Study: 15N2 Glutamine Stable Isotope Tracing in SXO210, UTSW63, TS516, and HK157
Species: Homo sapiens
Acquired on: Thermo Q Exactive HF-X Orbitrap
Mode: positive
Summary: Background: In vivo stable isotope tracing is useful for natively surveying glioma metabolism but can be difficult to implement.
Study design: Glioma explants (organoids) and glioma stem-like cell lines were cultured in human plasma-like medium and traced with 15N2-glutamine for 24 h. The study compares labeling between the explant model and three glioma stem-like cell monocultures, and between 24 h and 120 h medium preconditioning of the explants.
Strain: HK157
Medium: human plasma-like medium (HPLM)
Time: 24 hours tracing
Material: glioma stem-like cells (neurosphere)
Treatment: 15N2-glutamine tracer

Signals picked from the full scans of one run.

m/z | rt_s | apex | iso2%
278.902 | 427 | 2.5e4 | -
336.846 | 427 | 2.3e4 | -
198.974 | 428 | 1.6e5 | -
155.010 | 428 | 1.0e5 | -
304.898 | 428 | 6.3e4 | -
98.984 | 428 | 5.0e4 | -
319.876 | 428 | 2.4e4 | -
518.899 | 429 | 2.7e4 | -
118.088 | 429 | 2.0e4 | -
194.872 | 430 | 2.6e4 | -
130.050 | 430 | 2.5e4 | -
198.072 | 431 | 7.4e4 | -
232.065 | 431 | 2.5e4 | -
280.007 | 433 | 2.3e5 | -
264.034 | 433 | 1.6e5 | -
295.981 | 433 | 1.1e5 | -
224.847 | 433 | 9.1e4 | -
276.065 | 433 | 7.1e4 | -
337.966 | 433 | 4.6e4 | -
343.003 | 433 | 4.4e4 | -
422.958 | 433 | 4.0e4 | -
278.028 | 433 | 3.9e4 | -
300.861 | 433 | 3.3e4 | -
327.030 | 433 | 3.1e4 | -
179.063 | 433 | 2.6e4 | -
195.122 | 433 | 2.5e4 | -
109.101 | 433 | 2.4e4 | -
341.017 | 433 | 2.4e4 | -
218.917 | 433 | 2.1e4 | -
219.026 | 433 | 2.1e4 | -
77.583 | 433 | 2.0e4 | -
205.068 | 434 | 1.6e5 | -
395.169 | 434 | 1.1e5 | -
417.150 | 434 | 1.0e5 | -
273.999 | 434 | 1.0e5 | -
439.133 | 434 | 8.0e4 | -
315.984 | 434 | 7.7e4 | -
224.849 | 434 | 6.7e4 | -
461.115 | 434 | 5.0e4 | -
261.097 | 434 | 5.0e4 | -
477.088 | 434 | 4.9e4 | -
455.106 | 434 | 4.2e4 | -
408.119 | 434 | 4.0e4 | -
321.992 | 434 | 4.0e4 | -
424.092 | 434 | 3.2e4 | -
298.047 | 434 | 2.9e4 | -
154.085 | 434 | 2.8e4 | -
311.955 | 434 | 2.7e4 | -
430.099 | 434 | 2.5e4 | -
424.002 | 434 | 2.5e4 | -
446.074 | 434 | 2.3e4 | -
194.997 | 434 | 2.1e4 | -
336.003 | 434 | 2.0e4 | -
250.024 | 434 | 2.0e4 | -
300.010 | 435 | 8.5e4 | -
373.943 | 435 | 4.1e4 | -
254.003 | 435 | 3.8e4 | -
346.996 | 435 | 3.6e4 | -
317.982 | 435 | 3.5e4 | -
221.042 | 435 | 3.3e4 | -
169.133 | 435 | 2.5e4 | -
207.158 | 435 | 2.2e4 | -
185.128 | 436 | 5.9e4 | -
193.001 | 436 | 3.8e4 | -
130.086 | 436 | 3.1e4 | -
163.075 | 436 | 2.7e4 | -
171.938 | 436 | 2.4e4 | -
396.841 | 437 | 4.1e4 | -
212.838 | 437 | 2.9e4 | -
199.998 | 437 | 2.6e4 | -
432.085 | 437 | 2.0e4 | -
160.107 | 438 | 1.6e5 | -
157.077 | 438 | 8.5e4 | -
267.004 | 438 | 3.4e4 | -
145.097 | 438 | 2.3e4 | -
378.831 | 438 | 2.2e4 | -
116.891 | 438 | 2.1e4 | -
114.892 | 440 | 1.1e5 | -
286.771 | 440 | 2.1e4 | -
251.054 | 440 | 2.0e4 | -
202.037 | 441 | 1.6e5 | -
406.984 | 441 | 3.7e4 | -
224.019 | 441 | 3.2e4 | -
203.052 | 442 | 4.6e4 | -
261.975 | 442 | 3.8e4 | -
246.001 | 442 | 3.0e4 | -
126.970 | 443 | 2.9e4 | -
314.146 | 443 | 2.7e4 | -
149.956 | 444 | 8.6e4 | -
178.070 | 444 | 4.4e4 | -
380.867 | 444 | 3.3e4 | -
292.034 | 444 | 2.9e4 | -
115.094 | 444 | 2.1e4 | -
385.151 | 445 | 5.5e4 | -
170.854 | 445 | 2.9e4 | -
86.060 | 447 | 2.5e5 | -
133.982 | 447 | 1.3e5 | -
208.169 | 447 | 6.9e4 | -
259.050 | 447 | 6.3e4 | -
186.123 | 447 | 6.1e4 | -
114.055 | 447 | 5.6e4 | -
104.107 | 449 | 2.3e5 | -
262.128 | 449 | 1.2e5 | -
192.122 | 449 | 8.1e4 | -
207.988 | 450 | 2.4e5 | -
313.142 | 450 | 1.8e5 | -
131.679 | 450 | 1.5e5 | -
132.476 | 450 | 1.5e5 | -
381.041 | 450 | 9.0e4 | -
212.016 | 450 | 5.8e4 | -
115.050 | 450 | 5.0e4 | -
285.127 | 451 | 2.6e5 | -
137.132 | 451 | 2.0e5 | -
403.023 | 451 | 1.4e5 | -
223.063 | 451 | 1.1e5 | -
210.053 | 451 | 9.6e4 | -
249.972 | 451 | 9.5e4 | -
387.049 | 451 | 7.9e4 | -
369.121 | 451 | 7.8e4 | -
77.638 | 451 | 6.4e4 | -
77.627 | 451 | 6.4e4 | -
84.081 | 451 | 6.3e4 | -
77.582 | 451 | 6.3e4 | -
300.859 | 452 | 1.2e5 | -
269.039 | 452 | 1.1e5 | -
131.060 | 452 | 1.1e5 | -
152.022 | 452 | 7.6e4 | -
365.068 | 452 | 5.8e4 | -
214.090 | 453 | 7.3e4 | -
204.044 | 453 | 5.5e4 | -
177.134 | 455 | 1.0e5 | -
94.929 | 455 | 5.4e4 | -
180.003 | 456 | 1.4e5 | -
188.092 | 456 | 7.0e4 | -
87.055 | 456 | 4.4e4 | -
98.060 | 456 | 3.7e4 | -
74.060 | 457 | 2.0e5 | -
215.124 | 457 | 1.3e5 | -
134.018 | 457 | 7.9e4 | -
225.042 | 457 | 5.9e4 | -
172.152 | 457 | 5.8e4 | -
221.987 | 457 | 4.6e4 | -
329.007 | 457 | 4.4e4 | -
178.058 | 458 | 2.3e5 | -
157.080 | 458 | 1.7e5 | -
216.014 | 458 | 1.3e5 | -
307.025 | 458 | 7.6e4 | -
269.017 | 458 | 5.4e4 | -
422.958 | 458 | 4.1e4 | -
103.086 | 458 | 3.3e4 | -
109.076 | 458 | 3.1e4 | -
200.040 | 459 | 1.6e5 | -
140.001 | 459 | 7.6e4 | -
122.086 | 459 | 6.4e4 | -
344.982 | 459 | 4.7e4 | -
253.044 | 459 | 4.6e4 | -
206.066 | 460 | 3.3e4 | -
82.945 | 463 | 2.6e5 | -
334.911 | 463 | 1.3e5 | -
214.835 | 463 | 1.2e5 | -
170.854 | 463 | 1.1e5 | -
153.990 | 463 | 1.1e5 | -
272.794 | 463 | 9.3e4 | -
332.094 | 463 | 9.1e4 | -
146.092 | 463 | 8.9e4 | -
219.026 | 463 | 8.2e4 | -
331.044 | 463 | 6.6e4 | -
212.838 | 463 | 5.7e4 | -
156.984 | 463 | 4.7e4 | -
286.771 | 463 | 4.6e4 | -
304.741 | 463 | 4.4e4 | -
116.891 | 463 | 4.1e4 | -
112.112 | 463 | 4.1e4 | -
114.893 | 464 | 1.6e5 | -
112.022 | 464 | 1.5e5 | -
301.876 | 464 | 1.3e5 | -
285.902 | 464 | 1.2e5 | -
166.107 | 464 | 1.2e5 | -
317.850 | 464 | 1.1e5 | -
205.081 | 464 | 8.0e4 | -
275.088 | 464 | 7.9e4 | -
303.873 | 464 | 7.4e4 | -
375.808 | 464 | 7.2e4 | -
361.832 | 464 | 7.1e4 | -
123.078 | 464 | 7.0e4 | -
359.834 | 464 | 5.2e4 | -
196.865 | 464 | 4.9e4 | -
98.920 | 464 | 3.9e4 | -
715.062 | 465 | 2.6e5 | -
292.101 | 465 | 1.8e5 | -
315.078 | 465 | 1.7e5 | -
180.086 | 465 | 1.4e5 | -
92.016 | 465 | 1.3e5 | -
210.079 | 465 | 1.0e5 | -
709.069 | 465 | 1.0e5 | -
338.049 | 465 | 8.6e4 | -
287.899 | 465 | 8.4e4 | -
348.068 | 465 | 8.1e4 | -
311.109 | 465 | 8.0e4 | -
308.090 | 465 | 7.6e4 | -
